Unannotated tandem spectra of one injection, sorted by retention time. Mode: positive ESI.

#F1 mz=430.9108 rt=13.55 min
above 30% of base peak: 226.9525. 10-30%: 158.9652; 183.1141; 227.9572; 383.2545; 411.2106; 415.3861; 428.3108; 429.3283. below 10%: 184.8878; 210.9923; 365.1041; 382.1643.

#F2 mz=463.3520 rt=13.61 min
above 30% of base peak: 463.3531. 10-30%: 461.3378. below 10%: 120.9897; 132.9896; 135.0006; 158.9681; 171.0602; 188.0649; 200.9505; 218.9141; 228.2369; 242.2865; 255.9400; 261.1529; 270.3079; 270.9725; 289.2230; 297.0531; 327.9295; 379.2094; 393.2187; 418.1776; 451.8182; 460.3325; 460.4338; 461.4037.

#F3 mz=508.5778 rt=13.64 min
above 30% of base peak: 508.5794. 10-30%: 270.3079. below 10%: 105.0649; 135.0008; 184.8933; 218.9171; 228.2309; 256.2710; 256.3025; 257.3046; 262.8442; 265.9573; 270.9726; 285.2934; 304.9706; 381.3324; 382.3280; 387.3253; 422.2983; 438.9036; 443.0494; 465.3608; 466.3675; 492.5425; 494.4436; 506.0793; 506.5226; 506.5640.

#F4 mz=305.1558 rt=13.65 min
above 30% of base peak: 305.1575. 10-30%: 303.1935. below 10%: 129.9885; 138.9041; 212.2313; 296.7408; 303.1341.

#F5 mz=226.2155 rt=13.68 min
above 30% of base peak: 226.2163. 10-30%: 97.0984; 123.1002; 136.0780; 167.1752; 182.8743; 202.9809; 209.1078. below 10%: 107.0569; 111.1143; 112.0793; 158.9649; 166.1654; 184.2063; 185.1068; 196.1074; 208.1714.

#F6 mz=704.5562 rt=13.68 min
above 30% of base peak: 184.0725; 563.5377; 564.5474; 704.5498. 10-30%: 134.9983; 150.1300; 155.0096; 158.9630; 166.1398; 354.8896; 381.1685; 439.2030; 450.8872; 495.2692; 565.5427; 655.5681; 663.4472; 701.5724; 702.6093. below 10%: 129.9907; 216.9101; 226.9442; 239.2320; 257.2690; 308.2925; 369.3561; 397.2737; 658.4351.

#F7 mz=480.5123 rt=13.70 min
above 30% of base peak: 480.5150. below 10%: 100.0765; 139.0074; 158.1576; 158.9646; 159.0373; 211.0530; 226.9547; 228.2338; 229.2343; 234.9757; 256.2659; 257.2661; 260.9663; 270.3176; 284.2950; 305.9687; 340.3562; 343.2298; 362.2273; 381.3244; 436.4698; 437.3386; 451.9195; 477.3382; 478.2950; 478.3380; 478.9711.

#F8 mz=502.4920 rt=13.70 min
above 30% of base peak: 463.3514; 502.4956. 10-30%: 298.9701; 320.8643; 461.3414; 462.3445; 464.3558; 500.5155. below 10%: 184.8905; 187.0618; 216.9250; 229.0312; 229.9357; 251.1610; 255.9367; 270.9659; 359.2751; 361.1902; 417.2703; 438.3489; 456.3388; 459.3318; 460.3183; 462.3787; 465.3630; 499.3784; 500.3504; 500.4089.

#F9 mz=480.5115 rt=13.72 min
above 30% of base peak: 480.5134. 10-30%: 256.2621. below 10%: 100.0764; 128.1165; 217.1009; 228.2292; 234.2379; 256.2948; 257.2620; 262.9084; 263.0634; 275.2810; 284.3056; 298.2924; 298.3165; 321.8132; 326.3275; 341.3592; 436.4882; 438.9948; 439.3660; 442.2910; 461.3435; 462.2715; 465.4821; 466.2424; 478.3004; 478.3427.

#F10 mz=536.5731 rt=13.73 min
above 30% of base peak: 536.5769. 10-30%: 284.2929. below 10%: 128.9491; 135.0030; 151.1169; 252.2882; 253.2722; 264.2648; 270.3142; 282.2776; 283.2395; 283.2766; 285.3073; 300.2897; 340.3524; 381.3320; 383.9326; 402.8629; 451.3526; 463.2477; 492.5457; 493.0103; 520.6069; 521.5217; 521.5547; 533.3600; 534.3926; 534.8252.

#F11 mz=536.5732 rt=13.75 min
above 30% of base peak: 264.2688; 520.5042; 536.5781. 10-30%: 282.2782; 284.2891; 285.2984. below 10%: 130.1246; 135.0029; 139.1107; 197.9764; 214.2161; 243.9433; 252.2657; 253.2719; 256.2645; 265.2733; 265.9647; 270.9853; 300.2924; 312.3195; 317.9156; 328.3257; 340.3572; 352.3486; 500.4708; 502.5039; 513.2899; 530.3286.

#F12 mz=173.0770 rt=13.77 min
above 30% of base peak: 173.0787. below 10%: 134.0980; 135.1001; 144.0789; 145.0768; 146.0950; 148.9765; 159.1128; 160.1023.

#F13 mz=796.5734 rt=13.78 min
above 30% of base peak: 150.1283. 10-30%: 136.1127; 151.1292; 214.9684; 794.5712. below 10%: 129.9953; 134.9984; 135.1024; 184.0728; 197.9821; 218.9846; 226.9502; 255.9334; 260.8665; 288.1575; 314.1830; 327.2377; 362.9248; 386.9020; 394.2531; 441.2662; 525.3448; 545.5053; 614.8544; 654.3412; 726.3959; 793.6739; 794.4927.

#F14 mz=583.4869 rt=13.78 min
above 30% of base peak: 226.9501; 583.4901. 10-30%: 128.9536; 135.0007; 158.9633; 239.1276; 264.2655; 270.9767; 282.2790; 309.9921; 311.9206; 353.9083; 379.9104; 384.3304; 514.8152; 520.4980; 523.5788; 536.5778; 537.5948; 539.3171; 580.4786; 581.5387; 581.6347. below 10%: 150.1406; 187.9911; 248.1202; 445.9609; 540.3459.

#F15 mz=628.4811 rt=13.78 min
above 30% of base peak: 150.1266; 560.4991; 561.5088. 10-30%: 135.0039; 273.1816; 341.1950; 420.8909. below 10%: 136.0061; 136.1060; 151.1283; 158.9670; 173.0740; 198.9494; 218.9316; 268.9612; 299.2006; 311.2960; 340.2018; 352.8981; 355.9667; 359.2210; 407.2007; 461.2665; 555.2307; 558.5496; 585.4486; 625.5401; 626.4364.

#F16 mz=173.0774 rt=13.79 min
above 30% of base peak: 173.0777. 10-30%: 160.1032. below 10%: 117.0575; 131.0708; 135.1048; 145.0768; 148.1299.

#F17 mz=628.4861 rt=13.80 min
above 30% of base peak: 150.1291; 560.4980; 561.5041. 10-30%: 134.0911; 136.1129; 151.1319; 173.0912; 200.9503; 270.9786; 399.2718; 491.9326; 613.5375; 626.4314; 626.6318. below 10%: 135.0047; 135.1071; 150.9751; 207.0331; 226.9572; 281.1133; 307.1743; 309.1832; 321.1424; 323.1892; 345.2347; 360.9669; 420.8840; 557.9070.

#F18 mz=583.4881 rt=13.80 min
above 30% of base peak: 583.4886. 10-30%: 150.1277; 175.9544; 200.9531; 226.9506; 244.9640; 264.2686; 270.9759; 287.2022; 310.0061; 447.8968; 448.9415; 514.9101; 516.2386; 522.5205. below 10%: 135.0053; 183.8959; 243.9434; 282.2723; 297.2793; 315.0033; 445.9820; 451.3484; 499.2830; 514.7972; 520.5166; 523.5901; 581.3681.

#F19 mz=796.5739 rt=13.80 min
above 30% of base peak: 150.1271. 10-30%: 135.1024; 136.1117; 149.8547; 151.1294; 173.0767; 200.9447; 261.1366; 270.9854; 278.9418; 301.9091; 469.9451; 643.5121; 730.9517. below 10%: 256.9118; 324.8981; 333.9828; 384.8573; 527.9436; 558.8522; 584.9224; 591.5207; 602.8868; 626.8101; 659.6056; 660.8494; 726.5784; 793.5775.

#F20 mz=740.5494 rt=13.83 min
above 30% of base peak: 164.0099; 738.5469; 740.5548. 10-30%: 120.9659; 150.1302; 151.1316; 172.9786; 176.9908; 184.0822; 200.9473; 244.9765; 309.9851; 322.3311; 330.8405; 362.9283; 363.9451; 375.9144; 398.9140; 454.3341; 473.9274; 475.2845; 476.2786; 600.8751; 601.5144; 639.7162; 673.6334; 736.5745; 737.4968.

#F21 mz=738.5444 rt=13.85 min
above 30% of base peak: 738.5495. 10-30%: 226.9484; 464.9133; 578.5622; 736.5902. below 10%: 135.0061; 136.0015; 150.1245; 164.0012; 173.0729; 174.9500; 184.0724; 211.0934; 217.1090; 230.1862; 296.8986; 338.9550; 534.9725; 536.9030; 541.9830; 569.4550; 575.5455; 616.5186; 702.8862; 735.4748; 736.1641; 736.5069; 737.0244.

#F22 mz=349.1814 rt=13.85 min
above 30% of base peak: 349.1838. 10-30%: 226.9457. below 10%: 129.9863; 301.1626; 308.9698; 347.1788; 347.3309.

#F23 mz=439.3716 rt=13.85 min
above 30% of base peak: 439.3741. below 10%: 129.9817; 135.1021; 149.1369; 150.1302; 152.0554; 157.1006; 176.0600; 184.1740; 216.9308; 217.1947; 218.9316; 226.9517; 229.1999; 236.9751; 238.9491; 243.9434; 259.2073; 374.9503; 425.4529; 436.4424; 437.2875; 437.3519.

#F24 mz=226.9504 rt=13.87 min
above 30% of base peak: 90.9744; 136.1152; 142.1599; 158.9682; 166.0655; 171.1564; 183.0925; 184.2081; 185.1070; 197.1010; 198.1025; 198.1221; 208.1687; 211.0963; 225.1994.

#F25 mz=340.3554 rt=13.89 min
above 30% of base peak: 340.3568. 10-30%: 135.0022. below 10%: 102.0893; 107.0858; 109.1012; 112.1110; 121.0947; 151.1512; 160.1536; 212.2023; 227.8880; 255.9302; 256.2678; 270.0230; 298.3062; 321.3157; 325.1492; 338.1822; 338.3377.

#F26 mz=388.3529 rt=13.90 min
above 30% of base peak: 388.3542. 10-30%: 170.9690; 223.1480; 345.2330; 349.2697; 386.3110; 386.3453. below 10%: 135.0030; 185.8880; 254.9600; 321.9810; 330.3447; 346.2264; 348.3107; 359.1617.

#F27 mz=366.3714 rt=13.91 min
above 30% of base peak: 349.3439; 366.3735. 10-30%: 100.1122; 123.1179; 128.1052; 129.9895; 268.2762; 289.2887. below 10%: 97.0985; 110.0908; 111.1185; 125.1312; 149.1320; 159.9697; 166.0450; 170.1522; 177.1602; 181.2015; 212.2081; 216.9161; 229.9101; 240.2275; 278.9351; 296.2986; 327.2282; 331.3365; 349.2287; 364.3475.

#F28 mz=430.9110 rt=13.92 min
above 30% of base peak: 226.9513. 10-30%: 158.9654; 206.9500; 362.9228; 417.2172; 429.2914; 429.3615. below 10%: 135.0006; 228.9588; 229.0669; 230.8085; 240.9591; 320.8998; 323.3680; 361.0727; 364.9556; 365.1381; 415.3696; 427.3020; 428.4218; 429.2378.

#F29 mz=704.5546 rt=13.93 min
above 30% of base peak: 158.9651; 226.9551; 563.5377; 704.5480. 10-30%: 98.1012; 135.1140; 189.1416; 244.9728; 265.9635; 270.9820; 314.9595; 314.9983; 316.0447; 320.2299; 362.9267; 391.9210; 404.9066; 405.8242; 431.9205; 470.9295; 564.5471; 587.4761; 598.9251; 634.8727; 638.5034; 685.5713; 701.5693; 702.5272.

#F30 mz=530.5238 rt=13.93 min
above 30% of base peak: 530.5261. 10-30%: 135.0002; 192.9460; 200.9495; 393.9016; 490.3934; 528.5428. below 10%: 90.9736; 184.8851; 189.1608; 191.0652; 226.9490; 256.9374; 263.1667; 270.9724; 294.9472; 299.2386; 327.0470; 359.0186; 396.9251; 404.8468; 419.2361; 463.3506; 464.8899; 483.3716; 512.5690; 528.4423; 528.9228.

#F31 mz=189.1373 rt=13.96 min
above 30% of base peak: 134.0966; 149.1186; 189.1373. below 10%: 106.9027; 107.0859; 120.0764; 120.8890; 132.0821; 135.1013; 146.9601; 147.9315; 148.1083; 148.9840; 149.9304; 150.1252; 160.1110; 161.1199; 173.1150; 174.1246; 181.1107; 187.1136.

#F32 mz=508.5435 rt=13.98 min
above 30% of base peak: 508.5464. 10-30%: 256.2638. below 10%: 93.0757; 130.1259; 135.0021; 144.1484; 197.0761; 212.2432; 217.1070; 242.2432; 254.2903; 256.2972; 257.2645; 268.2961; 270.3211; 270.9774; 284.2961; 298.3066; 312.9530; 340.3565; 354.3712; 464.9994; 465.3727; 466.2000; 467.3727; 468.9791; 505.3051; 506.5355.

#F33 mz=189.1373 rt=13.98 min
above 30% of base peak: 134.0948; 149.1190; 189.1388. 10-30%: 119.0753; 135.1142; 146.1024; 150.1211; 162.8652; 173.1045; 175.1504. below 10%: 103.0530; 121.0904; 131.0710; 135.0957; 142.0747; 148.1138; 157.0783; 159.1005; 174.1062; 175.1161.

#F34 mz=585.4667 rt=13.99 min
above 30% of base peak: 585.4716. 10-30%: 107.9692; 158.9622; 185.8879; 226.9969; 379.9230; 516.3569; 543.4441; 583.6152. below 10%: 133.0998; 135.0020; 137.1040; 150.1303; 226.9456; 243.9468; 270.9890; 311.9191; 312.9640; 328.1856; 411.3038; 433.3219; 479.3810; 508.5538; 510.4945; 516.9586; 542.6047; 542.9339; 583.3908.

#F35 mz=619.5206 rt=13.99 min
above 30% of base peak: 134.9981; 162.0078; 168.0026; 175.1477; 226.9563; 227.9815; 248.9143; 264.2626; 280.1934; 329.2067; 331.1885; 331.9561; 333.9469; 393.9702; 413.9875; 457.9775; 477.9844; 504.9092; 532.8578; 540.0055; 558.1569; 558.8529; 616.4156; 616.5703; 617.4456; 617.5090; 617.5839; 619.5261.

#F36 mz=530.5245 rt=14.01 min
above 30% of base peak: 530.5281. 10-30%: 226.9500. below 10%: 135.0025; 158.9622; 192.9241; 197.9768; 216.9253; 252.0484; 255.2179; 255.9274; 256.9601; 261.1563; 265.9575; 270.9844; 326.8962; 352.8949; 394.9021; 397.0168; 461.3656; 462.9786; 463.1970; 464.9076; 490.1165; 513.3450; 514.9425; 527.6381; 528.4584; 528.5454.

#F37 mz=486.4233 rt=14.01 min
above 30% of base peak: 486.4286. 10-30%: 189.0133; 216.9204; 226.9494; 265.9672; 353.9163; 447.3286; 449.3429; 483.5297. below 10%: 107.9693; 129.9853; 149.0156; 158.9597; 175.0319; 218.1141; 270.9760; 284.9205; 284.9810; 354.2421; 372.9073; 388.9762; 423.0023; 440.3393; 446.4283; 463.3555; 484.0725; 484.1601; 484.5092.

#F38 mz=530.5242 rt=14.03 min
above 30% of base peak: 530.5270. 10-30%: 226.9477. below 10%: 134.9977; 158.9622; 176.0364; 200.9562; 214.0883; 218.9171; 255.9305; 265.9570; 279.2747; 304.8629; 318.7860; 327.0397; 328.8918; 342.8983; 362.9266; 396.8818; 403.3309; 425.3302; 463.3682; 464.9160; 527.4413; 527.5007; 528.3513; 528.4337; 528.5534; 528.8409.

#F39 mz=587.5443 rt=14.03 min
above 30% of base peak: 585.4696; 587.5477. 10-30%: 129.9864; 136.1108; 150.1312; 158.9639; 226.9567; 244.9861; 272.9944; 380.9672; 430.9147; 450.9743; 584.5765; 585.3901. below 10%: 161.1072; 216.9202; 224.1483; 255.9815; 268.8963; 309.9890; 314.9987; 318.8927; 382.9120; 448.9378; 457.4069; 519.4548; 547.3715; 570.5009.

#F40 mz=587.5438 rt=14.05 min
above 30% of base peak: 587.5499. 10-30%: 585.4654. below 10%: 135.0003; 150.1281; 151.1340; 226.9486; 245.1166; 248.8762; 255.0934; 267.1039; 270.9845; 294.1204; 303.1932; 308.3438; 332.2899; 360.3242; 363.9259; 450.9804; 452.9436; 474.9416; 502.3960; 511.3663; 522.2245; 584.4409; 584.5227; 584.5997; 585.3745; 585.5817.

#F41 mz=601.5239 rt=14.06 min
above 30% of base peak: 601.5297. 10-30%: 135.0006; 151.1242; 183.1759; 200.9474; 218.9197; 226.9509; 231.0323; 327.8931; 328.8993; 329.9541; 336.9170; 362.9185; 366.9009; 462.8707; 516.1345; 530.4294; 530.8603; 532.4481; 543.3968; 557.5923; 558.3393; 569.4927; 569.5259; 570.5165; 583.4838; 599.4396; 599.4900.

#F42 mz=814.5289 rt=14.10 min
above 30% of base peak: 150.1265; 184.0765; 270.9777; 814.5394. 10-30%: 135.0030; 191.1010; 216.9220; 217.1070; 256.9532; 271.9921; 335.2498; 362.9244; 365.1388; 410.8473; 464.9112; 474.9678; 475.3322; 542.9239; 593.8270; 611.9117; 674.8633; 676.5964; 734.3454; 746.8883; 791.5150; 811.5892; 812.6147; 812.7778.

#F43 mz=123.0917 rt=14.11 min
above 30% of base peak: 92.0474; 103.0528; 103.9579; 107.0753; 121.0866; 123.0938.

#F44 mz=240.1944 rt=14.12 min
above 30% of base peak: 240.1974. 10-30%: 181.1555. below 10%: 97.1025; 121.0992; 128.1054; 135.0910; 137.1266; 140.1550; 152.1054; 152.1464; 155.8858; 162.9947; 166.1273; 180.1735; 182.1621; 198.1840; 215.8508; 216.0526; 222.1772; 223.1929; 226.1371; 230.0653.

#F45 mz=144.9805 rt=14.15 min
above 30% of base peak: 103.9543; 105.9530; 121.9658; 123.9629; 131.9610; 135.1045. 10-30%: 104.9605; 120.0803; 132.0640; 133.9600; 144.9796. below 10%: 103.9763; 118.0676; 124.0141; 132.9575; 133.9784; 134.0982; 135.1373; 136.0365; 136.1061; 137.0598.

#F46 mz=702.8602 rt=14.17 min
above 30% of base peak: 135.0008; 226.9490; 362.9254; 430.9200; 498.8995; 566.8638. 10-30%: 120.9853; 150.1265; 165.1437; 173.0783; 184.0728; 197.9711; 211.0908; 265.9606; 270.9759; 336.9175; 393.9019; 395.9071; 432.1999; 461.2585; 547.0643; 555.4283; 564.5338; 567.8846; 573.8476; 632.9445; 699.6319; 700.6571.

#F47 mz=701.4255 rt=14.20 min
above 30% of base peak: 226.9502; 701.4254. 10-30%: 129.0916; 158.9607; 363.9265; 430.9146; 473.0229; 560.3783; 563.5339; 685.7026; 699.5618; 699.6486. below 10%: 135.0010; 173.0731; 185.0774; 221.1164; 228.9561; 243.9343; 244.9767; 286.9429; 294.9508; 311.3008; 335.2356; 422.3188; 432.9160; 540.9324; 564.5319; 616.7960.

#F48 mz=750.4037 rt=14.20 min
above 30% of base peak: 709.3771; 710.3824; 711.3805. 10-30%: 135.0042; 312.2989; 712.3806. below 10%: 164.0075; 167.9819; 173.0757; 216.9193; 240.1908; 309.1451; 362.9552; 474.9597; 510.3371; 523.2264; 542.9153; 547.8885; 611.4055; 631.4360; 655.3351; 683.2657; 693.3303; 713.3989; 747.5483; 747.6170; 748.5206; 748.6613.

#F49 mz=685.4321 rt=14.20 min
above 30% of base peak: 616.4995; 683.4299; 685.4313. 10-30%: 107.0901; 135.0031; 156.9858; 158.9672; 226.9505; 240.2617; 267.0360; 275.1723; 280.8834; 294.9440; 311.0060; 339.1935; 378.3110; 401.2870; 434.8893; 462.8713; 494.5587; 615.4622; 618.5145; 619.4951; 619.5298; 681.5612; 683.4947; 683.5311; 683.5675.

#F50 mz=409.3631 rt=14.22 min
above 30% of base peak: 409.3625. 10-30%: 135.0029; 136.0038; 202.0549. below 10%: 135.1187; 161.0187; 163.1546; 184.0687; 206.8986; 265.2597; 270.9756; 282.3125; 283.2429; 284.2486; 296.8951; 304.9668; 365.3170; 368.3932; 407.3372.

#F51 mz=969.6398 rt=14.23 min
above 30% of base peak: 969.6449. 10-30%: 132.9895; 135.0030; 200.9560; 226.9469; 258.9350; 294.9486; 354.8599; 356.0719; 404.9147; 612.9313; 633.0138; 787.8256. below 10%: 118.0004; 314.9984; 324.8981; 349.2102; 356.9813; 422.8870; 604.5249; 635.8862; 649.5138; 661.3292; 717.0128; 744.7423; 831.8678; 833.8723; 864.6742.

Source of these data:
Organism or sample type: Actinomyces naeslundii
Mass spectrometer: maXis
Preparation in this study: Biofilm cultures extracted with ethyl acetate, then acetonitrile/methanol; UHPLC Kinetex C18 column, Bruker maXis qTOF, ESI positive mode, m/z 100-2000, data-dependent MS/MS.
Run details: time: 24 h; material: bacterial culture extract; medium: SHI medium
Data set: Actinomyces naeslundi oral isolate
